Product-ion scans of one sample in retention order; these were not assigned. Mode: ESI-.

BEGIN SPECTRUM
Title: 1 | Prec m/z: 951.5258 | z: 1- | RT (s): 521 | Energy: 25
M/Z          Height
78.9583      42
152.9949     82
185.9272     45
223.0021     72
241.0123     202
255.2347     68
269.1633     46
283.2650     134
301.2185     107
329.2496     75
419.2600     126
581.3099     73
630.2310     49
732.3500     46
883.5374     999
935.4749     46
END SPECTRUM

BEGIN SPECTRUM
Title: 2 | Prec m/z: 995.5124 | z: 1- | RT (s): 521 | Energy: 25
M/Z          Height
196.0942     136
201.8606     115
217.8340     107
241.0123     203
355.2734     135
385.6503     127
821.9777     126
848.0004     144
859.5411     999
END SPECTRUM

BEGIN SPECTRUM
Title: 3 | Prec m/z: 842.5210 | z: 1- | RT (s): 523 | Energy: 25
M/Z          Height
112.9849     999
116.9232     31
152.9951     49
253.2192     40
269.2495     70
405.2430     55
532.2689     49
770.0367     40
END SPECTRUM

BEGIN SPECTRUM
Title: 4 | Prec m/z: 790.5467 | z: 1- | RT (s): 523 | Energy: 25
M/Z          Height
78.9582      40
168.0425     64
203.1803     34
224.0706     51
253.2187     61
257.2285     198
279.2344     89
281.2495     740
301.2183     999
303.2340     97
375.2324     104
506.3266     79
790.5410     192
END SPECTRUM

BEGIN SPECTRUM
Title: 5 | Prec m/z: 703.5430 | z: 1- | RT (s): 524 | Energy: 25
M/Z          Height
78.9581      230
168.0428     740
227.2020     183
228.2055     102
241.2178     317
242.2213     189
253.2180     500
254.2215     372
267.2339     263
268.2372     207
703.5392     999
END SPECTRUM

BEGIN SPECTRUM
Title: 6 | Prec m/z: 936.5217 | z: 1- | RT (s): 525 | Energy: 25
M/Z          Height
86.0363      62
89.0069      60
98.0967      60
112.9850     999
170.9591     56
180.9732     82
186.9920     60
211.8019     68
241.0104     126
281.2494     91
301.8988     65
END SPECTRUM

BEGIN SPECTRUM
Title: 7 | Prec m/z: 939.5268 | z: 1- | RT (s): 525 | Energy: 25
M/Z          Height
79.9190      67
149.0141     66
155.1773     64
161.1124     69
241.0136     197
269.2490     159
284.8513     67
301.8988     118
303.2353     253
364.8937     66
387.2652     75
405.2411     127
454.0062     71
567.2943     143
779.5945     67
871.5367     999
900.8096     77
END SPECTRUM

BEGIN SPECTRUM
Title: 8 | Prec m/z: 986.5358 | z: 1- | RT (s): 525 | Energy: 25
M/Z          Height
112.9848     999
135.0317     85
171.8175     85
180.9739     100
419.1154     82
END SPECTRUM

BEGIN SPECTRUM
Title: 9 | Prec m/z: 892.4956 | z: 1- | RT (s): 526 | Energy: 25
M/Z          Height
75.0958      50
112.9850     566
146.9610     341
174.9560     999
333.1958     52
558.0136     75
731.0300     54
749.0930     54
750.2184     53
789.5604     64
END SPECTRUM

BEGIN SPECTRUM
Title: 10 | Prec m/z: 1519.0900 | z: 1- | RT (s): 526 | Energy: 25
M/Z          Height
78.9586      123
168.0427     231
241.2180     142
253.2195     634
254.2216     197
255.2346     143
267.2335     123
277.2175     161
279.2344     166
301.8822     143
301.9772     137
466.2946     136
500.9386     122
702.5199     248
703.5408     999
740.5227     262
741.5222     262
960.5284     153
END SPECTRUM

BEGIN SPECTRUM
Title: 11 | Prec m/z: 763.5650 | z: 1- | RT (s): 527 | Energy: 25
M/Z          Height
78.9581      84
122.9848     31
168.0429     353
227.2020     87
228.2060     38
241.2178     214
242.2213     105
253.2181     398
254.2215     263
267.2336     140
268.2372     103
703.5357     999
END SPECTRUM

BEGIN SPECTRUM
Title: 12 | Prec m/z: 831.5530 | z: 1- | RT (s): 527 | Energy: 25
M/Z          Height
112.9849     999
703.5429     85
END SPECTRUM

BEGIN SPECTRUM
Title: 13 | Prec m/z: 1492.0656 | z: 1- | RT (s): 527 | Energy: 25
M/Z          Height
125.1109     202
185.1292     238
213.9167     723
251.2030     377
253.2175     999
255.2327     224
281.2500     738
282.2523     226
301.9413     290
702.5107     582
714.5075     340
1109.6996    230
1242.1799    252
END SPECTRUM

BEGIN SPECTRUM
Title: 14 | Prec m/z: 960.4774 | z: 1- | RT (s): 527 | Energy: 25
M/Z          Height
112.9853     235
174.9559     999
230.9941     64
242.9445     194
301.9074     129
311.9911     73
421.0268     67
471.9778     79
850.3404     71
END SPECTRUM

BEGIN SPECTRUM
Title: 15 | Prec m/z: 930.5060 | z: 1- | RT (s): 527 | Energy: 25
M/Z          Height
80.1159      86
135.9698     82
146.9612     315
174.9559     999
181.1416     84
259.9765     80
367.2451     93
372.3756     87
745.3297     101
770.7237     95
END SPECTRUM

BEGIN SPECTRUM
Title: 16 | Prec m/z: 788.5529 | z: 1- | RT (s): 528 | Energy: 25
M/Z          Height
234.0898     36
239.2030     59
241.2178     155
253.2180     999
267.2338     906
279.2343     271
280.2377     56
281.2484     66
283.2450     88
327.2349     143
328.2374     69
433.9286     44
555.3885     49
728.5267     564
END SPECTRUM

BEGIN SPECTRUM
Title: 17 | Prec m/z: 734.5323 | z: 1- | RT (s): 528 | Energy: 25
M/Z          Height
78.9582      37
168.0435     76
199.1706     148
227.2018     395
253.2185     225
255.2334     79
269.2496     37
281.2496     980
392.2613     32
410.2705     52
474.3409     31
674.5218     999
734.5396     36
END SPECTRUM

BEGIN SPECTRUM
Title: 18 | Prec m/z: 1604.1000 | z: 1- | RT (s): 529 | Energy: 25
M/Z          Height
77.9500      232
217.8593     263
241.0119     280
281.2494     282
301.8647     245
305.2505     313
551.3746     225
885.5513     999
886.5519     636
1105.1343    246
1271.8729    238
1577.9753    256
END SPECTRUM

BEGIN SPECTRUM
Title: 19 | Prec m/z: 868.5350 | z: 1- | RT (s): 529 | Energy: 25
M/Z          Height
112.9849     999
END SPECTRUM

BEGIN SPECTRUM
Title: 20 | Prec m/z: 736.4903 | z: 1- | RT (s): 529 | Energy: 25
M/Z          Height
140.0115     46
227.2020     225
241.2179     228
253.2182     453
255.2332     59
259.2426     80
281.2495     42
303.2339     999
450.2656     58
676.5042     141
736.4960     173
END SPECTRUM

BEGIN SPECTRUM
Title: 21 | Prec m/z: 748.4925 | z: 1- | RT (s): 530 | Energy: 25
M/Z          Height
78.9581      83
152.9950     150
168.0425     51
225.1857     135
227.2017     419
229.1957     46
241.2177     659
253.2178     525
255.2337     999
256.2373     638
281.2495     683
282.2528     570
283.2435     366
303.2337     89
327.2340     711
329.2496     52
438.2644     124
688.5238     216
END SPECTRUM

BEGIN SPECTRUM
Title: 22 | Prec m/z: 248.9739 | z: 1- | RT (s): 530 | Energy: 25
M/Z          Height
112.9849     156
180.9106     8
196.7851     7
248.9740     999
END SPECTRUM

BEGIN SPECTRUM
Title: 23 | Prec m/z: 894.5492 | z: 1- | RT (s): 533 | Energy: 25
M/Z          Height
79.0469      43
112.9849     999
121.1059     36
166.2121     37
174.9564     67
281.2572     39
364.8028     40
371.2633     45
490.6533     44
548.3544     45
END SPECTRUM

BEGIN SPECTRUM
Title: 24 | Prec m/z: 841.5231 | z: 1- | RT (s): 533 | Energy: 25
M/Z          Height
96.9596      36
281.2495     999
773.5388     303
END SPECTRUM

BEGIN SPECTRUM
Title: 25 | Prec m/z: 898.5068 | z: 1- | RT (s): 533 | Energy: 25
M/Z          Height
78.9580      162
112.9849     555
152.9955     431
223.0016     229
241.0126     999
242.0151     137
259.2440     65
295.2653     693
296.2681     455
297.0389     131
303.2336     634
304.2363     487
315.0500     79
431.2572     265
432.2606     207
593.3118     164
594.3150     230
601.2800     66
END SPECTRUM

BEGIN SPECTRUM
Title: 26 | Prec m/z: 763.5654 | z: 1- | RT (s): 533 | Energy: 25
M/Z          Height
78.9583      78
168.0428     281
227.2020     88
228.2054     42
239.2021     220
240.2057     145
241.2177     437
242.2213     232
253.2180     841
254.2214     527
255.2339     140
256.2373     90
267.2342     136
268.2374     106
279.2352     46
303.2336     79
304.2377     73
703.5240     999
END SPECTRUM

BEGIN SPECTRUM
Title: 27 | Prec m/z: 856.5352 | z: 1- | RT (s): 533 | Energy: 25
M/Z          Height
112.9849     999
END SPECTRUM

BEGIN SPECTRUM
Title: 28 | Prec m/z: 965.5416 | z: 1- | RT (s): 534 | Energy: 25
M/Z          Height
229.9998     175
241.0108     235
295.2652     207
301.9468     263
303.2353     295
645.4534     166
897.5564     999
END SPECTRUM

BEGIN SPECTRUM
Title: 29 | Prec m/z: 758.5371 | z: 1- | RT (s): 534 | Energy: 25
M/Z          Height
78.9582      166
152.9954     447
213.9964     205
249.1864     98
251.2017     339
253.2178     999
255.2338     553
279.2344     430
281.2488     434
283.2653     88
391.2267     274
409.2339     70
415.2278     88
417.2427     235
435.2537     91
616.2488     70
671.4702     533
698.5169     426
END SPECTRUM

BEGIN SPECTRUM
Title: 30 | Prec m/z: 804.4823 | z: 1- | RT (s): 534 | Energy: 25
M/Z          Height
92.0939      49
122.9437     49
140.0130     51
191.7722     55
255.2335     657
257.2294     197
281.2483     258
301.2180     999
419.8721     59
452.2823     157
736.4980     530
744.5581     92
END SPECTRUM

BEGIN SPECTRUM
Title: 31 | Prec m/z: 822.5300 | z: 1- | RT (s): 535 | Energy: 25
M/Z          Height
78.9576      173
103.9372     158
113.9764     145
152.9956     376
232.1457     139
255.2324     999
256.2376     523
283.2678     309
301.2192     212
623.9526     148
671.9536     208
762.5726     670
822.5363     849
END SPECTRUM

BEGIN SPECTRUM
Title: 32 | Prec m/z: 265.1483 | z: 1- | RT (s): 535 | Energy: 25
M/Z          Height
86.1708      43
96.9597      69
265.1487     999
END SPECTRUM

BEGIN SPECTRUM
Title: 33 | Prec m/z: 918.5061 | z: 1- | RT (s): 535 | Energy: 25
M/Z          Height
112.9848     313
146.9607     239
174.9561     999
699.1237     79
END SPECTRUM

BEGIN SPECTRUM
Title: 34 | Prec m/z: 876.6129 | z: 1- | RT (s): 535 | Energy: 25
M/Z          Height
89.0236      465
97.0287      119
101.0237     476
113.0236     288
119.0342     196
143.0347     201
161.0452     492
179.0559     603
221.0668     120
253.2175     120
271.2286     139
303.2337     103
534.4912     454
552.5002     200
696.5463     337
714.5585     88
816.5550     107
876.6089     999
END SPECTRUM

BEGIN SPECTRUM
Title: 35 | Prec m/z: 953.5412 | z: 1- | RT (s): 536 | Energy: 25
M/Z          Height
241.0121     272
281.2498     191
305.2487     121
417.2420     111
491.3743     69
579.3012     101
760.6725     77
885.5526     999
END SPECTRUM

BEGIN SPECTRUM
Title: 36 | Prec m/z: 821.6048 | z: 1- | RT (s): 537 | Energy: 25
M/Z          Height
152.9949     30
255.2335     999
269.2504     38
281.2500     36
283.2693     36
301.2184     38
301.9038     47
327.2337     75
328.2380     53
523.3570     43
761.5839     506
END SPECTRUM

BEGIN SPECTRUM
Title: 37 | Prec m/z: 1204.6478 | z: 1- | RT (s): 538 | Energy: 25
M/Z          Height
89.0232      91
101.0232     112
112.9848     999
143.0348     119
143.1223     81
179.0555     154
507.1239     96
698.5643     116
1022.6617    539
1044.6523    119
END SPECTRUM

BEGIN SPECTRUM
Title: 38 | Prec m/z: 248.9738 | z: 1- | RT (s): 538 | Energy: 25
M/Z          Height
112.9848     58
153.0641     5
180.9738     6
248.9740     999
END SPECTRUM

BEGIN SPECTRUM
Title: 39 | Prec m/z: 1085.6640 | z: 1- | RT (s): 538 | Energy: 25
M/Z          Height
120.9855     777
135.0565     999
153.9894     721
250.8392     692
442.8158     781
END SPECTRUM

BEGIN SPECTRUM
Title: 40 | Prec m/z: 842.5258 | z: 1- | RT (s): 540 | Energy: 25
M/Z          Height
112.9849     999
142.1408     36
152.9961     58
255.2346     48
267.2344     114
279.2358     91
281.2493     540
282.2526     361
283.2443     80
327.2343     163
774.5340     363
END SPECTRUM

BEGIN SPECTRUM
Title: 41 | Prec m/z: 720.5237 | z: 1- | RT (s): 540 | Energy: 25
M/Z          Height
107.9978     72
137.0497     74
144.1054     70
213.1861     78
227.2017     999
241.2172     130
255.2338     539
660.5033     478
720.5247     233
END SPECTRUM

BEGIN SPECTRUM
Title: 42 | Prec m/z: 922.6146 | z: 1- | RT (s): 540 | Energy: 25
M/Z          Height
89.0235      229
95.9408      105
101.0236     223
108.0762     95
112.9852     95
113.0237     145
127.8856     98
143.0347     112
161.0454     231
179.0565     355
190.0672     118
209.8350     96
301.9039     198
399.4041     112
534.4938     260
641.2634     147
864.3411     103
876.6104     999
END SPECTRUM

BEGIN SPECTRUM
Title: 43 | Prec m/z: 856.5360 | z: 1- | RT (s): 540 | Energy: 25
M/Z          Height
112.9849     999
279.2327     41
301.9494     51
329.2481     51
END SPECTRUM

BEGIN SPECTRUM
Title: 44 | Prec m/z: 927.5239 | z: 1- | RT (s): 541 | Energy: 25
M/Z          Height
86.8620      37
112.9849     48
152.9946     55
223.0023     42
241.0132     204
255.2331     197
305.2495     237
391.2292     94
498.4807     40
504.1456     47
553.2838     79
859.5372     999
END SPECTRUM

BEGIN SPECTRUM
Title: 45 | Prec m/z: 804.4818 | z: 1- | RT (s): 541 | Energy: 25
M/Z          Height
129.0345     40
255.2336     622
257.2288     180
267.2348     146
269.2140     48
281.2502     208
301.2183     999
329.2494     294
452.2799     143
492.6512     45
529.8057     51
561.6461     49
736.4914     471
744.5618     119
END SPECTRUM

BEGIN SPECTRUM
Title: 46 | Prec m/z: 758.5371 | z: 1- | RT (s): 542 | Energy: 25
M/Z          Height
78.9584      127
125.0512     50
152.9952     138
227.2011     75
249.1861     464
251.2020     164
253.2182     999
255.2347     197
279.2340     256
281.2498     282
301.9523     50
391.2272     161
417.2426     142
462.3001     89
536.8281     57
671.4681     306
698.5188     646
END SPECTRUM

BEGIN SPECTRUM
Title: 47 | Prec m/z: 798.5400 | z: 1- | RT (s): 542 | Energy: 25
M/Z          Height
112.9847     999
214.1734     242
214.1951     260
281.2502     224
798.5390     173
END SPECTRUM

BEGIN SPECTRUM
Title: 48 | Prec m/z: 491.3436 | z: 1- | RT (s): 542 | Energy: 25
M/Z          Height
433.2645     999
END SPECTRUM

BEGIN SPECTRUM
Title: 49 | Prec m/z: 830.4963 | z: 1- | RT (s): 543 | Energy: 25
M/Z          Height
112.9849     202
140.0116     52
196.0384     33
257.2280     135
279.2328     54
281.2496     559
291.9294     30
301.2182     999
303.2347     85
478.2992     108
762.5102     476
END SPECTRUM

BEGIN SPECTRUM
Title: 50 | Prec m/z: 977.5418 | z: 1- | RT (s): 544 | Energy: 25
M/Z          Height
147.9928     39
152.9954     37
156.0031     33
241.0126     296
283.2693     161
327.2341     133
419.2582     101
581.3061     80
909.5549     999
END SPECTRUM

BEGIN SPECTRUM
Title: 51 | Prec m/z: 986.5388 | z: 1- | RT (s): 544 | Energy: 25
M/Z          Height
112.9849     999
116.1378     42
174.9560     57
178.2222     40
180.9733     107
217.8409     38
231.1380     39
503.7860     39
598.8408     45
724.6063     43
END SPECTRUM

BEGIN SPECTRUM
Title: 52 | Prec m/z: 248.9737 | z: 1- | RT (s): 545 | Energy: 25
M/Z          Height
112.9849     18
151.1253     5
248.9740     999
END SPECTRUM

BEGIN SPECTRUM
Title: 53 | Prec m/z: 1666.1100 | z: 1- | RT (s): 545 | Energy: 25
M/Z          Height
78.2336      68
78.9580      133
152.9952     75
223.0026     98
241.0131     383
255.2330     212
283.2629     69
305.2494     208
308.1353     59
333.3798     63
391.2259     97
553.2854     152
820.9440     73
831.7983     67
859.5359     999
860.5408     990
1161.1396    70
1180.2220    76
END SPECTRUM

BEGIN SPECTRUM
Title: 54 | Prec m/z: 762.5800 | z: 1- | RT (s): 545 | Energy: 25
M/Z          Height
140.0114     60
196.0381     45
241.2180     30
253.2179     72
257.2283     192
279.2331     32
281.2495     641
301.2184     999
303.2337     71
478.2960     85
702.5106     49
END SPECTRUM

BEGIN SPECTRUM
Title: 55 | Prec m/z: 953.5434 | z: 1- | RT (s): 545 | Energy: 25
M/Z          Height
136.0429     110
241.0126     243
281.2493     147
305.2512     265
327.2371     190
342.3434     140
346.1388     117
382.3052     125
417.2425     145
438.7901     115
643.4032     122
769.7640     119
804.0992     148
885.5516     999
END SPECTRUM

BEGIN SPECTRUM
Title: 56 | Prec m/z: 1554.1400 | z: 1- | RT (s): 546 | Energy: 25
M/Z          Height
78.9582      74
168.0428     146
255.2338     56
327.2343     73
687.5475     999
688.5511     792
790.5422     59
791.5447     77
END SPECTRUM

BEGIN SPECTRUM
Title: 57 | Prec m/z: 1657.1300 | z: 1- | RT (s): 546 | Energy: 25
M/Z          Height
168.0429     52
224.0704     41
229.1965     48
255.2337     700
256.2382     142
283.2442     364
284.2482     89
327.2340     999
328.2372     358
480.3143     172
481.3176     52
692.5659     30
790.5429     890
791.5449     816
850.5648     32
885.5625     36
END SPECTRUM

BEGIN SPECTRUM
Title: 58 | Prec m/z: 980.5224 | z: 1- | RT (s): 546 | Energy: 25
M/Z          Height
93.8704      43
146.9607     395
174.9559     999
463.5656     43
557.3683     44
END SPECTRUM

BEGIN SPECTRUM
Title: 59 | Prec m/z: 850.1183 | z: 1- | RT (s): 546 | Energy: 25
M/Z          Height
168.0430     50
224.0694     46
229.1956     53
255.2337     706
283.2442     382
327.2342     999
480.3108     168
790.5421     587
END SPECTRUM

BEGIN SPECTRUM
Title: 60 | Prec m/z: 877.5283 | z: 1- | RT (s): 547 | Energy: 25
M/Z          Height
146.9606     159
168.0429     54
174.9558     662
224.0691     31
229.1965     31
281.2495     999
282.2528     533
283.2439     132
284.2466     84
301.9481     31
327.2341     333
328.2379     252
506.3274     34
507.3306     37
817.5617     524
END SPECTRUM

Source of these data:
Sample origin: Homo sapiens
Instrument: ABI Sciex 6600 TripleTOF
Material: Cultured cells
Genotype: wild type
Strain: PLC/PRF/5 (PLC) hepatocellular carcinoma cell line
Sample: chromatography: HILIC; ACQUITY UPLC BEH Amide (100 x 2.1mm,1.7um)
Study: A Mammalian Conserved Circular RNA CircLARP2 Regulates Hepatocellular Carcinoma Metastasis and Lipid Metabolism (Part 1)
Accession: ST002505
